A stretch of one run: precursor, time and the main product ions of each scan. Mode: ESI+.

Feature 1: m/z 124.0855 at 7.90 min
83.060,7 124.087,100

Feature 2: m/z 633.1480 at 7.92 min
135.002,9 179.070,6 192.008,9 208.963,6 221.012,7 223.064,18 226.900,8 235.164,6 248.113,8 281.054,8 281.231,6 287.009,5 299.085,6 331.301,6 355.076,17 359.242,6 372.077,8 431.092,8 467.021,8 472.960,9 475.205,7 514.435,6 522.993,7 629.386,6 631.011,8 631.059,8 631.463,8 633.149,100

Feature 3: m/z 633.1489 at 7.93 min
225.042,6 227.034,3 243.085,4 284.033,3 291.871,3 299.070,5 316.127,3 333.211,3 356.065,3 358.099,4 361.033,3 365.236,3 372.072,3 373.108,5 373.234,3 374.098,4 427.209,4 436.982,3 438.906,3 525.359,3 543.489,4 548.805,3 607.015,3 614.949,3 625.917,4 630.360,5 631.356,3 633.148,100

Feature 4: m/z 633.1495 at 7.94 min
133.972,1 161.060,1 223.062,3 224.064,1 225.062,1 269.988,1 285.011,3 297.083,1 299.061,3 299.149,2 301.065,2 303.020,1 345.995,1 349.276,1 355.073,2 356.073,1 357.021,1 357.066,2 371.099,1 372.105,5 373.101,7 374.087,1 375.094,2 445.131,1 447.116,3 448.120,1 612.423,1 633.150,100

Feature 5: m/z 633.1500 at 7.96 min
92.038,1 150.996,1 167.056,1 223.068,1 225.055,2 226.045,1 268.033,1 269.996,1 282.054,1 283.034,1 285.014,1 287.003,2 298.092,1 300.062,2 356.068,4 357.040,1 357.072,3 357.185,1 371.097,2 373.101,5 374.125,1 375.103,1 431.081,1 432.061,1 446.133,2 542.712,1 631.294,1 633.151,100

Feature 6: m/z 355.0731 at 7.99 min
93.035,8 96.010,7 100.075,8 113.137,10 127.059,9 127.092,9 129.072,7 135.085,6 148.086,7 182.130,6 201.968,7 233.190,8 262.034,11 268.979,17 293.265,6 295.134,10 297.111,8 301.268,6 313.300,23 314.304,8 331.302,100 332.308,23 333.300,10 334.295,8 349.339,7 350.318,6 353.190,8 353.275,6

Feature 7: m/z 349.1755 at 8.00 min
220.117,67 237.111,100 347.284,83

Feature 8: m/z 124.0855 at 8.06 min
115.964,2 124.086,100

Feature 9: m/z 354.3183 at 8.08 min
75.026,10 77.005,6 79.008,3 80.947,6 93.037,5 95.016,13 96.017,5 99.059,6 117.072,10 121.069,5 131.087,8 133.086,4 139.150,5 147.041,5 147.083,8 154.103,4 207.179,4 251.269,5 286.194,4 310.848,4 313.291,18 314.281,4 315.284,4 331.305,100 332.308,16 333.314,4 349.311,13 354.320,51

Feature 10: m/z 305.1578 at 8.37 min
167.993,10 221.094,4 247.143,4 262.831,3 305.158,100

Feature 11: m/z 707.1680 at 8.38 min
140.080,4 159.117,3 208.908,3 223.065,4 225.042,6 281.040,4 282.064,3 297.084,6 299.068,5 310.943,5 355.072,8 355.107,3 357.082,3 364.009,3 373.102,10 417.934,4 419.200,4 445.131,4 446.125,4 447.120,7 474.838,4 530.376,4 535.942,3 540.367,4 607.395,5 670.037,4 704.558,4 707.163,100

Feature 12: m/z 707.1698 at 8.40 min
174.084,1 205.039,2 217.100,2 225.048,2 284.046,1 285.011,1 287.004,2 297.085,2 298.014,1 298.989,1 328.805,1 355.065,2 356.075,3 358.079,1 359.031,3 360.028,1 371.103,2 372.101,3 373.097,3 374.098,2 431.088,1 432.090,2 446.076,1 446.124,2 447.124,1 447.148,2 696.423,2 707.169,100

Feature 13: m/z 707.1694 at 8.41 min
168.063,2 168.920,1 177.118,1 223.029,1 224.060,1 225.041,1 266.999,1 286.010,1 298.083,1 299.064,2 300.058,2 301.071,2 356.075,1 358.063,2 361.029,2 371.105,2 372.097,3 373.101,4 374.109,1 375.087,1 429.091,1 431.104,2 431.135,1 445.153,1 446.120,1 447.122,2 521.127,1 707.169,100

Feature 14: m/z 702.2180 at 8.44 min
149.046,17 190.072,13 223.063,82 225.043,14 226.053,15 242.948,12 266.997,12 268.008,14 281.053,16 283.032,15 285.016,15 287.009,18 297.083,15 299.059,52 300.064,34 355.071,93 356.071,18 357.075,19 359.033,19 361.014,14 371.103,100 372.102,66 373.103,21 429.081,16 445.117,24 446.113,14 447.109,17 463.142,13

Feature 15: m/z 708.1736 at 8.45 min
97.100,9 123.069,8 138.053,7 184.895,6 203.107,8 226.043,5 226.062,7 287.009,5 295.159,6 301.059,5 305.007,8 344.984,5 356.068,5 361.029,7 373.102,5 374.092,13 375.214,5 430.098,6 432.091,5 446.731,5 504.919,7 539.009,6 572.052,8 587.785,5 588.329,6 600.947,5 639.054,5 708.171,100

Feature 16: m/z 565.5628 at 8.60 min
229.067,8 237.110,9 281.290,9 282.281,60 282.330,7 283.223,5 309.327,15 310.312,40 311.309,9 327.336,7 327.358,7 384.715,7 384.741,8 446.738,6 562.363,6 565.568,100

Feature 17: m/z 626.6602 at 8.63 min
184.896,3 190.900,4 229.929,3 245.938,8 246.920,8 247.929,4 248.913,3 265.950,4 267.944,3 270.941,5 287.946,3 288.940,4 289.945,4 311.955,4 331.955,4 351.963,4 353.959,4 393.969,4 413.979,6 477.002,5 478.989,5 540.011,4 541.007,11 542.010,5 559.010,4 623.030,100 624.036,51 625.017,4

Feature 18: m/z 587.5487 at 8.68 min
82.945,5 142.023,7 184.887,5 185.888,7 206.916,7 221.076,7 225.221,5 248.864,14 251.848,5 300.810,6 311.950,6 331.004,8 349.271,6 390.025,8 475.998,6 486.003,8 558.018,24 586.046,17 587.553,100

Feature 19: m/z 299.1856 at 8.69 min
161.131,5 163.138,5 217.134,7 231.031,7 253.172,8 265.212,5 273.115,9 280.232,6 281.250,7 283.173,5 299.184,100

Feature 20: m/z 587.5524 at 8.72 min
157.017,4 157.106,8 184.875,6 190.901,6 191.980,4 207.098,4 208.909,8 212.915,5 243.942,5 248.865,6 267.942,5 274.928,6 283.791,6 284.118,6 355.161,4 398.838,6 400.994,5 421.191,7 466.841,5 476.054,7 501.836,6 539.992,7 546.626,5 558.020,19 571.012,8 585.954,7 586.046,15 587.549,100

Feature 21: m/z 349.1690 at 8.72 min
85.105,63 101.070,41 181.881,65 195.123,39 216.104,41 291.161,52 310.142,37 331.197,41 347.170,100

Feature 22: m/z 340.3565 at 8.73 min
123.116,3 135.116,7 171.044,3 178.161,4 258.104,3 282.280,3 303.306,3 322.306,3 338.340,4 340.360,100

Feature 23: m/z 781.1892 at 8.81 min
138.065,2 147.051,3 149.048,2 190.898,2 212.164,2 225.051,6 226.054,3 279.114,3 284.039,2 284.809,3 285.006,4 285.828,2 288.012,2 299.063,5 299.113,2 300.069,4 355.084,3 357.063,3 359.025,4 371.099,2 372.101,4 373.082,3 401.731,2 467.118,2 504.117,4 718.736,2 765.948,2 781.187,100

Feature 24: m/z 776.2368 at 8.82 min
149.044,20 174.006,19 182.976,19 223.058,29 226.074,20 227.045,24 266.998,20 281.051,31 283.034,29 285.013,51 286.996,33 297.084,50 299.064,64 306.821,20 315.089,17 341.050,17 355.072,100 356.082,49 358.066,17 359.028,57 360.019,24 371.105,99 372.090,27 373.097,19 445.123,66 454.706,20 462.713,22 579.340,27

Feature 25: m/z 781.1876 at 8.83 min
139.106,1 167.055,4 223.063,2 224.067,2 227.044,1 267.997,2 300.064,4 302.059,2 355.073,2 356.059,2 357.070,3 359.021,3 371.100,4 372.108,5 373.095,2 396.820,1 429.090,3 430.077,2 431.083,2 445.120,2 447.103,3 447.141,2 504.102,4 540.140,1 557.007,2 617.069,2 684.691,1 781.188,100

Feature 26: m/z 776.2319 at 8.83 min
137.059,14 209.018,16 223.063,34 225.045,38 265.016,24 268.983,15 281.053,18 285.007,54 287.006,16 297.091,25 299.063,97 299.178,14 300.062,40 343.021,13 355.069,74 357.062,21 359.033,42 360.031,34 371.105,100 372.099,26 373.098,23 374.098,14 429.091,22 445.119,43 446.119,37 447.122,36 487.156,14 503.104,16

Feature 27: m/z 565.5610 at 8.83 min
190.897,6 203.053,5 224.831,5 248.137,5 281.295,39 282.279,97 283.237,5 283.285,26 284.291,8 299.307,27 300.303,5 302.828,4 309.329,33 310.313,93 311.311,19 312.321,12 327.338,18 328.334,4 352.810,4 396.122,3 397.756,7 560.824,3 562.230,4 562.365,4 565.568,100

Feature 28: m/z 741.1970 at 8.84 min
149.045,30 167.054,39 223.071,11 225.042,27 226.046,15 239.096,26 240.092,13 281.049,25 282.055,15 283.037,11 285.016,17 299.061,100 300.061,30 301.058,14 324.988,11 341.029,10 344.981,18 345.975,12 346.981,10 355.079,24 359.026,52 360.031,19 361.017,10 429.093,38 430.092,14 503.109,38 504.105,22 505.099,29

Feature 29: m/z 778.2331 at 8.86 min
147.061,18 177.166,14 192.893,12 209.006,13 215.099,15 223.065,46 225.047,26 226.024,13 227.046,27 248.866,12 265.020,12 267.003,44 271.144,13 284.816,15 285.011,82 299.063,85 300.063,23 302.058,13 355.033,12 355.070,100 356.073,49 357.072,18 359.026,35 371.104,71 372.103,45 373.087,25 430.137,12 503.111,33

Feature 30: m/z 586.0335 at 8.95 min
82.949,79 129.055,64 182.899,67 239.134,38 258.891,50 298.969,64 310.304,40 388.885,45 417.877,55 418.737,71 476.027,74 476.189,50 545.689,45 549.196,43 558.024,100 564.538,57 584.402,38 584.458,48

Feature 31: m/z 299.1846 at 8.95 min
90.979,11 94.940,4 101.058,5 183.101,5 239.196,5 253.168,9 257.115,5 271.870,8 282.277,6 297.241,12 299.184,100

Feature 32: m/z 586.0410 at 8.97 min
80.951,21 82.946,15 90.975,22 129.107,21 179.070,14 179.102,17 184.855,12 184.887,12 190.882,15 190.904,17 211.973,15 248.982,18 256.172,12 256.240,13 294.941,13 301.148,12 302.838,25 329.928,12 330.938,14 349.068,15 389.180,16 401.145,13 437.204,14 558.016,46 586.044,100

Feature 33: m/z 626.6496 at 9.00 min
167.009,5 190.901,12 204.978,3 210.922,4 229.924,4 243.942,4 245.937,7 247.930,8 269.936,6 285.951,5 287.951,3 288.952,5 292.927,4 331.956,6 351.962,3 393.975,7 394.951,4 415.977,3 455.989,7 477.991,4 478.997,7 539.997,3 541.008,18 542.007,5 559.013,4 622.030,3 623.032,100 624.037,56

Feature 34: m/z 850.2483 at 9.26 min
109.065,14 223.063,63 224.067,26 225.044,44 240.091,14 268.977,16 283.028,17 285.008,37 287.004,12 299.022,14 299.063,70 300.027,13 301.055,22 355.070,92 356.072,15 357.069,28 359.029,63 361.024,17 371.107,100 372.101,68 373.104,27 429.089,54 430.095,18 445.119,40 504.113,14 515.076,13 684.412,12 815.229,14

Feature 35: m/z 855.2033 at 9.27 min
149.047,6 223.066,6 225.036,3 285.014,7 286.014,7 289.021,4 297.072,3 299.069,6 300.057,4 301.057,5 355.076,16 356.069,6 357.068,5 358.065,4 359.022,4 361.010,3 371.103,16 372.102,12 373.098,6 374.084,3 429.085,4 435.047,3 445.125,4 446.120,7 447.123,5 817.210,3 853.252,4 855.209,100

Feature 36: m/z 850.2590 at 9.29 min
184.887,11 209.014,12 223.064,29 225.044,33 266.996,16 281.049,11 285.011,36 297.080,22 299.062,39 300.067,30 302.259,15 341.017,28 343.999,15 355.033,17 355.070,77 356.068,33 357.070,36 359.025,31 360.035,12 371.102,100 372.105,41 373.079,20 429.091,26 430.100,16 445.122,45 446.119,18 447.123,25 503.098,13

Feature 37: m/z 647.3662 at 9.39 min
82.942,5 126.022,7 140.067,7 140.089,5 162.905,5 173.019,6 183.024,6 188.908,5 189.062,7 203.035,5 208.912,9 218.064,6 243.931,5 261.129,5 284.804,7 332.917,5 411.121,5 414.736,7 476.951,5 482.889,5 483.208,6 487.210,5 501.118,6 532.713,6 582.855,7 589.301,5 645.449,5 647.363,100

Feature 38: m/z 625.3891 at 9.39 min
212.916,2 227.927,1 243.940,3 244.926,2 245.937,6 246.923,3 247.931,4 254.927,1 267.942,3 269.939,3 274.930,1 287.948,4 289.942,2 290.928,2 311.948,1 331.956,2 351.958,2 373.964,1 393.972,3 413.975,2 455.988,3 475.991,3 477.988,5 540.005,10 541.008,2 558.016,5 622.029,100 623.032,28

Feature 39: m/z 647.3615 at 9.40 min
125.054,4 147.116,6 173.082,6 209.091,7 217.089,6 282.096,4 308.850,6 313.889,5 316.849,6 347.082,5 373.178,6 385.914,4 417.094,4 421.080,5 421.194,8 423.172,6 435.852,4 464.820,4 480.835,5 481.100,4 502.898,4 580.624,6 581.638,4 599.858,4 608.286,5 609.000,4 625.042,7 647.362,100

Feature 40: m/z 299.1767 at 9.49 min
134.082,73 147.103,53 179.085,63 195.000,57 247.250,100 283.181,67 297.133,60

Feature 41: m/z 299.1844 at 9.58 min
133.966,10 175.099,6 186.093,9 211.075,8 225.033,8 228.897,7 233.897,8 253.041,5 253.100,6 270.152,6 274.148,5 275.919,7 283.175,6 297.240,8 299.181,100

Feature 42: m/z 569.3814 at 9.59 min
108.093,6 115.970,8 124.061,7 140.905,5 181.951,6 184.977,6 190.953,7 198.097,7 229.148,9 240.973,6 259.946,5 283.119,9 285.093,6 286.985,6 311.317,5 312.169,5 332.961,5 333.117,5 431.111,5 454.798,5 457.252,5 459.283,5 496.232,5 522.766,5 566.169,6 566.569,6 567.262,5 569.386,100

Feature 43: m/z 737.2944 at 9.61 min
91.052,5 162.908,3 183.064,5 197.074,6 217.109,6 229.062,7 235.092,4 280.124,5 316.970,5 341.214,5 361.074,6 378.208,4 457.263,10 458.236,7 458.269,9 504.608,5 514.529,5 548.139,5 569.378,100 570.388,59 571.370,10 589.367,4 659.168,4 678.931,4 696.470,5 711.017,4 734.805,4 734.908,4

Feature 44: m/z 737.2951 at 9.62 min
147.046,6 169.024,5 191.910,5 208.961,6 214.905,6 284.973,5 324.099,7 384.750,8 385.021,6 400.800,6 436.961,4 440.948,4 450.998,6 458.027,6 460.259,5 537.054,4 551.884,4 568.059,4 569.377,100 570.384,51 571.123,5 571.378,14 658.013,4 659.412,4 697.071,4 735.054,4 735.345,6

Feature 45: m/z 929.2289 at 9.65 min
173.081,9 194.998,8 207.027,9 268.966,11 342.824,9 355.076,17 371.098,10 372.106,15 373.115,13 429.074,8 436.980,10 446.128,14 446.715,9 449.159,12 503.110,10 526.099,9 589.257,13 594.823,9 595.011,14 604.985,8 760.815,8 765.092,8 822.017,11 838.894,9 901.814,9 925.268,16 927.288,8 929.226,100

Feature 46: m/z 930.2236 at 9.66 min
227.041,12 240.079,8 261.141,14 266.022,10 283.037,10 285.010,14 286.028,9 299.057,8 301.070,12 355.068,30 358.072,9 359.032,12 371.100,8 372.109,21 373.097,20 445.064,9 445.121,8 447.110,15 530.942,9 540.975,8 602.928,12 617.045,12 697.625,9 747.522,9 760.833,8 762.016,9 887.007,10 930.227,100

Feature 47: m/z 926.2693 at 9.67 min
129.988,14 223.063,32 225.041,21 227.031,16 229.023,14 276.103,13 281.050,14 285.015,22 297.081,25 299.062,55 300.060,33 355.075,51 356.074,28 357.059,15 357.085,13 359.041,28 360.046,25 371.102,100 372.112,29 372.149,15 373.092,29 429.093,21 430.085,31 445.122,49 446.107,21 577.125,21 588.714,14 890.221,14

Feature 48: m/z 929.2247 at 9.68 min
223.064,4 225.051,4 281.058,4 297.106,5 299.038,4 299.066,10 300.059,5 301.057,8 355.072,19 356.073,16 357.073,10 359.027,9 360.029,6 371.099,26 372.104,14 374.109,15 430.082,6 431.091,10 446.120,6 447.114,12 448.111,8 505.108,7 543.023,5 892.257,5 925.279,12 926.275,9 927.258,5 929.224,100

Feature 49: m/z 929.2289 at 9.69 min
167.058,8 223.066,8 285.046,6 295.113,6 297.081,6 299.059,10 299.095,6 300.059,6 301.035,7 305.014,7 355.071,31 356.074,27 359.031,7 361.023,7 371.110,8 373.100,7 429.088,10 430.094,16 445.114,10 446.108,7 447.109,7 448.116,6 481.788,6 496.721,6 534.314,8 891.203,9 925.282,9 929.236,100

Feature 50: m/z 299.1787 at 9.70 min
115.964,95 129.988,61 132.986,97 151.095,61 184.899,89 186.129,69 195.128,100 195.147,78 199.058,64 253.179,64 257.115,64 279.238,61 283.173,50

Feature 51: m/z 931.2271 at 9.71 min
139.072,3 206.977,3 217.101,6 225.057,4 271.968,3 282.047,4 289.134,4 343.855,4 357.068,5 360.033,4 372.100,7 373.097,6 376.798,3 411.200,4 428.741,5 465.281,3 480.046,4 521.123,5 522.106,4 524.084,3 580.929,3 709.057,3 754.822,4 758.931,3 762.896,4 928.282,4 929.224,100 931.220,58
